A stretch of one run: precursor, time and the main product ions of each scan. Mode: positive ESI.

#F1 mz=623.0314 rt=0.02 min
mz,intensity
269.9388,5
287.9485,4
289.9458,7
290.9294,6
291.9376,4
311.9418,4
329.9503,5
331.9533,13
333.9490,4
351.9622,11
353.9594,6
373.9651,4
391.9769,4
393.9707,24
395.9671,4
413.9779,15
415.9707,12
455.9874,22
457.9837,7
475.9969,24
477.9892,44
478.9935,6
540.0064,100
541.0065,13
558.0153,33
559.0151,4
623.0310,100

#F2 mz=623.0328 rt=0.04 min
mz,intensity
269.9377,4
274.9362,4
287.9478,4
289.9386,6
290.9267,3
291.9402,5
309.9522,4
331.9515,12
333.9486,5
351.9583,7
353.9531,5
371.9644,4
393.9705,22
395.9648,5
413.9771,13
415.9712,14
416.9586,4
455.9862,18
457.9818,7
475.9921,18
477.9876,38
478.9910,4
540.0060,100
541.0040,11
558.0178,34
559.0135,5
623.0313,100

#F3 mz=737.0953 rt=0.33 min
mz,intensity
114.0672,77
115.0654,7
116.0719,46
184.0705,6
218.1545,5
258.0802,4
266.0272,5
275.9463,5
280.1050,4
345.9703,5
433.0465,5
477.9883,5
621.9351,9
622.0339,100
623.0137,21
642.9759,5
644.0343,4
704.1331,4

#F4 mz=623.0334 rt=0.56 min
mz,intensity
245.9345,4
269.9366,5
287.9475,5
289.9420,7
290.9276,5
291.9427,5
311.9412,3
329.9538,3
331.9543,15
333.9420,4
351.9515,7
353.9553,5
373.9644,5
391.9758,4
393.9696,25
395.9608,4
413.9773,13
415.9725,16
416.9602,5
455.9862,20
457.9842,5
475.9953,28
477.9875,36
478.9892,5
540.0062,100
541.0089,13
558.0192,37
559.0158,3
623.0333,92

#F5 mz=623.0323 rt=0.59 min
mz,intensity
125.9921,4
287.9475,5
289.9451,6
290.9300,4
291.9402,4
329.9597,4
331.9559,12
333.9481,4
351.9581,8
352.9372,3
353.9576,5
373.9671,4
393.9705,20
395.9668,5
413.9792,16
415.9743,12
416.9561,4
455.9878,18
457.9834,5
475.9942,22
476.9931,4
477.9887,38
478.9814,4
540.0080,100
541.0126,12
558.0157,32
559.0208,5
623.0316,88

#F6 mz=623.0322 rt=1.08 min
mz,intensity
125.9913,6
204.9721,3
247.9362,4
269.9350,4
274.9325,3
287.9493,6
289.9448,7
290.9289,5
291.9414,4
309.9530,4
311.9465,3
329.9608,3
331.9538,13
333.9505,4
351.9619,8
352.9434,4
353.9527,4
373.9612,4
393.9708,21
395.9669,5
413.9749,16
415.9715,13
455.9873,18
457.9780,5
475.9959,28
477.9905,41
478.9818,5
494.0090,4
540.0059,100
541.0032,11
558.0196,35
559.0192,5
623.0319,90

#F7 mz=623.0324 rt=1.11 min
mz,intensity
125.9921,4
204.9735,3
269.9352,4
287.9507,4
289.9439,6
290.9293,5
291.9382,5
309.9485,3
311.9462,4
329.9581,4
331.9535,12
333.9479,4
351.9583,9
353.9521,4
373.9643,4
393.9685,24
413.9781,17
415.9711,14
416.9594,3
455.9881,19
457.9847,6
475.9911,22
477.9897,35
478.9947,4
540.0069,100
541.0092,12
558.0188,35
559.0269,5
623.0319,90

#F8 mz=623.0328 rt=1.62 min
mz,intensity
125.9906,4
204.9740,3
245.9371,3
269.9399,4
287.9533,4
289.9417,7
290.9272,4
291.9413,4
311.9475,4
329.9594,5
331.9539,11
333.9505,5
351.9615,10
353.9563,6
371.9690,3
373.9580,4
393.9715,22
395.9706,4
413.9774,16
415.9704,14
455.9886,19
457.9838,7
475.9948,21
477.9895,36
478.9885,5
540.0047,100
541.0100,11
558.0148,31
559.0203,5
623.0338,89

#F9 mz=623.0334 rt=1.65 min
mz,intensity
125.9913,5
247.9322,4
269.9359,6
287.9496,5
289.9435,7
290.9315,4
291.9419,4
311.9480,3
329.9577,4
331.9521,12
351.9626,11
353.9546,5
373.9643,5
391.9729,3
393.9691,21
395.9643,4
413.9749,16
415.9721,14
455.9853,22
457.9833,8
475.9935,25
477.9883,41
478.9869,6
540.0054,100
541.0060,15
558.0146,33
559.0156,4
623.0312,84

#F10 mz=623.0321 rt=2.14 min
mz,intensity
125.9924,4
269.9408,4
287.9429,4
289.9419,10
290.9276,5
291.9353,4
329.9575,5
331.9529,10
333.9519,5
351.9589,9
352.9417,4
353.9580,5
373.9622,6
391.9753,4
393.9709,19
395.9618,6
411.9816,3
413.9769,15
415.9725,14
455.9870,19
457.9816,6
475.9935,22
477.9879,39
478.9802,4
540.0049,100
541.0086,13
558.0166,29
559.0193,5
623.0311,91

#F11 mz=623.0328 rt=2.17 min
mz,intensity
125.9909,3
269.9378,4
287.9474,6
289.9431,8
290.9288,5
291.9359,4
309.9573,3
311.9491,3
329.9583,5
331.9555,12
333.9427,4
351.9590,9
353.9563,6
373.9695,4
391.9720,3
393.9702,22
395.9695,5
413.9769,15
415.9730,16
455.9862,19
456.9943,3
457.9854,7
475.9911,23
477.9883,41
478.9832,4
540.0071,100
541.0018,11
558.0138,30
559.0200,4
623.0321,91

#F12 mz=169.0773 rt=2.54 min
mz,intensity
115.0561,19
128.9891,4
142.0599,5
148.0266,4
169.0762,100

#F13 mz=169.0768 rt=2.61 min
mz,intensity
115.0550,16
116.0438,3
138.9988,2
169.0744,100

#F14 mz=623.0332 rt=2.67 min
mz,intensity
125.9917,5
269.9356,5
287.9435,4
289.9385,6
291.9341,3
331.9537,10
351.9597,8
353.9509,4
373.9680,4
393.9689,20
395.9713,4
413.9790,13
415.9684,14
455.9853,21
457.9818,5
475.9951,21
477.9910,37
478.9820,4
540.0074,98
541.0103,11
558.0184,32
602.0262,4
623.0317,100

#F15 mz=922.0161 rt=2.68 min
mz,intensity
146.0739,2
196.1212,2
226.0152,2
279.0597,2
301.0018,2
301.0741,46
301.1390,1
302.0117,2
302.0758,11
303.0662,4
421.2390,2
465.8268,2
602.0172,1
606.3023,1
677.9841,2
789.9759,5
922.0117,100

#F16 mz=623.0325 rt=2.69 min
mz,intensity
125.9928,4
269.9357,4
274.9321,4
287.9475,5
288.9335,3
289.9429,7
290.9301,5
291.9373,7
311.9450,3
329.9585,5
331.9522,15
333.9493,4
349.9630,3
351.9623,10
352.9419,5
353.9517,6
354.9411,4
371.9664,3
373.9641,4
391.9750,4
393.9717,23
395.9611,4
413.9767,16
415.9727,17
455.9865,20
457.9845,7
475.9927,25
477.9882,43
478.9855,7
540.0054,100
541.0069,13
558.0175,33
559.0184,5
623.0338,87

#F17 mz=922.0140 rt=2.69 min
mz,intensity
260.9389,1
301.0149,4
301.0741,21
301.1329,2
302.0810,7
303.0823,2
317.8844,1
622.0350,1
644.0186,1
678.9395,1
789.9724,2
790.9961,2
922.0120,100

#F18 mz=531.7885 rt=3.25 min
mz,intensity
125.0737,10
136.0384,6
136.0773,70
137.0736,11
145.0552,6
157.0924,6
158.0933,10
159.0945,6
175.1173,39
185.1638,100
186.1726,14
199.1156,7
213.1574,58
214.1615,11
230.1205,12
231.1209,8
233.1300,10
235.1450,8
246.9232,6
256.1445,27
261.1225,7
273.1193,6
277.1691,7
284.1389,13
286.1353,12
303.1807,12
310.9611,6
331.2124,8
344.1735,10
344.6807,8
385.1870,9
386.1825,6
387.1857,10
404.2155,25
405.2455,7
513.2426,6

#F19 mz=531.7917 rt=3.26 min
mz,intensity
125.0699,8
136.0773,44
137.0745,8
159.0916,6
175.0934,7
175.1233,21
185.1250,4
185.1646,100
186.1710,13
187.1683,4
213.1264,7
213.1583,47
214.1642,5
230.1038,7
233.1285,11
234.1327,4
235.1449,9
256.1444,16
261.1189,6
268.1385,4
269.1221,5
284.1376,22
285.1532,7
286.1469,4
303.1719,5
339.2266,5
341.1946,5
385.1881,5
386.2059,4
387.1407,4
387.1995,12
390.1927,4
404.2371,14
405.2303,7
460.2419,4
513.2319,4

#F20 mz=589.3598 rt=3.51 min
mz,intensity
120.0788,5
145.0603,8
173.1306,100
174.1336,11
201.0506,6
201.1258,82
202.1255,13
213.1492,7
215.1319,7
221.0318,7
240.0871,6
240.1366,22
241.1314,8
241.1564,11
241.2000,8
245.1637,7
246.1941,8
258.1428,53
269.1544,6
269.1852,8
270.1483,7
286.1404,8
299.1818,11
310.1454,8
317.1780,6
327.1581,28
328.1736,7
345.1697,21
368.1064,6
412.2544,10
430.1903,7
430.2472,8
440.2513,20
458.2668,6
571.0349,6
589.3571,7

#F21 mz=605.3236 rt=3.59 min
mz,intensity
125.0736,7
130.0675,5
136.0758,59
159.0926,10
166.0832,6
185.1663,93
186.1661,21
213.1619,100
214.1626,18
233.1222,8
256.1500,12
257.1424,5
261.1308,8
284.1059,7
284.1353,13
285.1462,8
303.1672,5
303.2145,5
305.1645,6
322.1876,8
331.1967,11
339.2159,7
358.7838,5
369.1932,5
376.2092,5
386.1884,6
405.2196,6
415.2004,5
418.2082,7
433.1758,5
450.2459,12
499.2542,8
534.2544,6
551.2763,27
552.3052,11
553.2842,5

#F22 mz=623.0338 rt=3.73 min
mz,intensity
125.9911,3
245.9353,3
247.9341,3
269.9372,4
274.9318,3
287.9482,6
289.9463,7
290.9265,4
291.9372,5
309.9526,4
311.9479,4
331.9549,10
333.9481,4
349.9630,4
351.9626,9
352.9437,3
353.9536,5
393.9689,23
395.9641,4
411.9808,4
413.9752,15
415.9704,12
455.9875,21
457.9858,7
475.9922,23
476.9911,3
477.9908,36
478.9821,5
540.0050,100
541.0107,9
558.0164,33
559.0250,5
623.0345,83

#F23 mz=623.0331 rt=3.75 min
mz,intensity
125.9913,4
204.9728,4
245.9362,5
269.9345,4
274.9257,3
289.9432,8
290.9275,4
292.9265,3
309.9543,4
311.9505,3
329.9581,5
331.9533,12
333.9477,4
351.9619,11
353.9533,6
373.9701,4
391.9718,3
393.9684,21
395.9695,5
413.9758,16
415.9734,14
455.9888,20
457.9834,7
475.9910,22
476.9955,3
477.9873,39
478.9856,4
540.0062,100
541.0070,10
558.0161,35
559.0249,4
602.0209,4
623.0328,95

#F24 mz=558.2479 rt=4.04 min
mz,intensity
135.1095,3
149.9849,3
151.0381,3
161.1414,3
193.0658,3
208.0663,3
335.2329,3
383.0588,3
398.0824,3
414.2268,3
500.2116,3
504.2168,4
506.3430,3
522.2219,9
524.2188,3
556.2280,4
558.2442,100

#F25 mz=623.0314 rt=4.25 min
mz,intensity
287.9502,5
289.9449,6
290.9274,4
331.9539,11
351.9565,8
373.9615,4
393.9698,20
395.9659,4
413.9764,14
415.9718,14
455.9872,17
457.9814,5
475.9924,20
477.9898,36
478.9810,5
540.0066,97
541.0089,12
558.0173,34
559.0172,4
623.0317,100

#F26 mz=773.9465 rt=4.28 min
mz,intensity
337.2512,14
338.2537,4
462.2655,100
463.2690,31
464.2669,9
480.2760,43
481.2800,13
482.2774,4
498.2867,28
499.2888,8
516.2977,12
517.3018,3

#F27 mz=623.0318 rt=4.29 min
mz,intensity
287.9470,4
289.9421,6
291.9376,4
331.9539,11
351.9601,8
353.9527,4
393.9689,19
395.9643,4
413.9759,13
415.9711,13
455.9852,17
457.9850,4
475.9933,19
477.9898,36
540.0054,95
541.0113,13
558.0151,29
623.0313,100

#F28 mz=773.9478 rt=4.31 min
mz,intensity
337.2513,16
338.2549,4
462.2659,100
463.2693,30
464.2656,10
480.2768,42
481.2790,13
482.2762,4
498.2861,25
499.2923,7
516.2970,8

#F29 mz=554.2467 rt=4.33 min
mz,intensity
148.0049,2
149.0120,1
337.2504,1
359.2251,1
395.2423,1
413.2627,1
484.2179,1
484.2555,1
485.2703,1
500.2092,3
501.1600,1
501.2184,1
502.2739,1
518.2305,4
519.2125,1
520.2584,1
534.1587,1
536.2379,15
537.2391,4
538.2316,2
552.2139,1
554.2447,100

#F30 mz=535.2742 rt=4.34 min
mz,intensity
126.0210,7
148.0030,66
159.1190,5
208.0640,5
209.1381,5
213.1642,4
227.1377,7
228.1857,4
229.1586,4
255.1746,4
274.1136,4
319.2297,15
320.2288,4
337.2056,5
337.2512,50
338.2573,12
359.2302,7
377.2401,9
395.2549,32
396.2641,5
413.2618,41
462.2654,100
463.2675,30
464.2709,10
480.2753,14
484.1635,6
484.2474,58
485.2427,7
500.2114,16
501.2085,4
502.1615,5
502.2546,46
503.2484,6
518.1967,4
518.2293,5
520.2645,27

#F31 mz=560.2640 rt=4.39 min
mz,intensity
126.0226,2
241.9924,2
256.8876,2
337.2486,3
524.2426,11
538.2496,2
540.2047,3
554.2589,5
555.2604,2
560.2607,100

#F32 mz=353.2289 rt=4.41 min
mz,intensity
159.1184,5
170.1111,6
171.0996,5
180.0989,10
185.1156,7
247.0786,5
331.2076,6
353.2278,100

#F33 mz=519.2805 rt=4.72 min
mz,intensity
126.0222,7
148.0048,55
175.1491,4
184.0752,4
201.1658,8
208.0645,7
215.1817,6
302.1431,3
321.2585,4
339.2657,11
340.2683,3
361.2484,5
379.2457,4
464.2829,42
465.2828,13
466.2834,5
486.2636,100
487.2652,8
502.2333,22
503.2275,6
504.2738,17

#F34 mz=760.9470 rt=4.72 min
mz,intensity
148.0009,5
184.0721,15
185.0748,3
208.0700,4
339.2654,3
464.2825,100
465.2232,7
465.2827,34
466.2802,6
467.2823,4
482.2967,22
483.2881,10
486.2675,23
487.2746,14
500.3070,6
504.2733,34
505.2723,10
506.2783,4
522.1638,4
522.2831,75
523.2633,12
523.2943,17
524.2974,4

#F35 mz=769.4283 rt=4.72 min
mz,intensity
161.1364,6
184.0699,8
201.1638,4
215.1597,3
321.2675,4
339.2640,5
382.1953,5
464.1634,5
464.2113,9
464.2824,100
465.1887,5
465.2852,30
466.2810,13
482.2979,11
486.1704,3
486.2559,17
487.2571,3
502.2206,10
504.2732,16
505.2800,6
520.2327,3
522.1563,3
522.2834,68
523.2905,16
538.2512,10
544.1936,3
544.2724,7
546.2598,3

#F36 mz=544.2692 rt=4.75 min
mz,intensity
104.1027,1
184.0703,1
187.1483,2
298.1062,1
322.0768,1
425.2568,1
485.2730,1
512.0581,1
520.2147,2
522.1747,1
524.2523,1
526.2708,3
527.2606,2
538.2422,2
542.1486,1
542.2415,7
544.2654,100

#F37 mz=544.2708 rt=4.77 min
mz,intensity
163.0805,2
175.1538,2
184.0722,4
215.1485,2
232.9848,2
339.2064,2
367.2477,2
508.2496,2
526.2375,3
526.2809,3
542.2423,7
544.2654,100

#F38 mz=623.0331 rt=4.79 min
mz,intensity
125.9914,4
269.9385,4
287.9498,4
289.9462,6
290.9267,5
291.9394,5
309.9562,4
329.9594,5
331.9513,14
349.9665,4
351.9566,10
352.9447,4
353.9557,5
373.9600,4
393.9698,21
395.9565,4
411.9853,4
413.9780,15
415.9706,13
455.9864,17
457.9872,7
475.9930,24
477.9903,46
478.9887,5
540.0072,100
541.0100,13
558.0146,34
559.0193,4
623.0306,89

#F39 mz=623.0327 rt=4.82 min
mz,intensity
125.9924,4
269.9371,6
274.9342,4
287.9468,4
289.9449,9
291.9395,5
309.9552,4
329.9590,6
331.9520,14
333.9503,5
349.9643,4
351.9619,13
352.9424,4
353.9562,6
373.9617,5
393.9717,25
395.9701,6
411.9825,5
413.9729,14
414.9668,4
415.9727,13
416.9612,3
455.9889,17
457.9812,8
475.9942,22
477.9871,39
478.9781,6
540.0043,96
541.0060,11
558.0162,35
559.0221,4
623.0296,100

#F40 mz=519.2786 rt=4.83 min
mz,intensity
126.0224,5
148.0038,67
184.0742,12
201.1653,4
208.0635,3
229.1626,3
262.1078,4
276.1358,3
321.2602,4
339.2649,15
340.2646,3
361.2498,9
379.2614,4
382.1978,3
397.2705,24
398.2722,4
462.2824,4
463.2730,3
464.1836,3
464.2802,44
465.2876,16
466.2796,10
486.2634,100
487.2494,7
502.2280,5
504.2741,43
505.2772,6

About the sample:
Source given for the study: animalia
Acquired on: maXis
Preparation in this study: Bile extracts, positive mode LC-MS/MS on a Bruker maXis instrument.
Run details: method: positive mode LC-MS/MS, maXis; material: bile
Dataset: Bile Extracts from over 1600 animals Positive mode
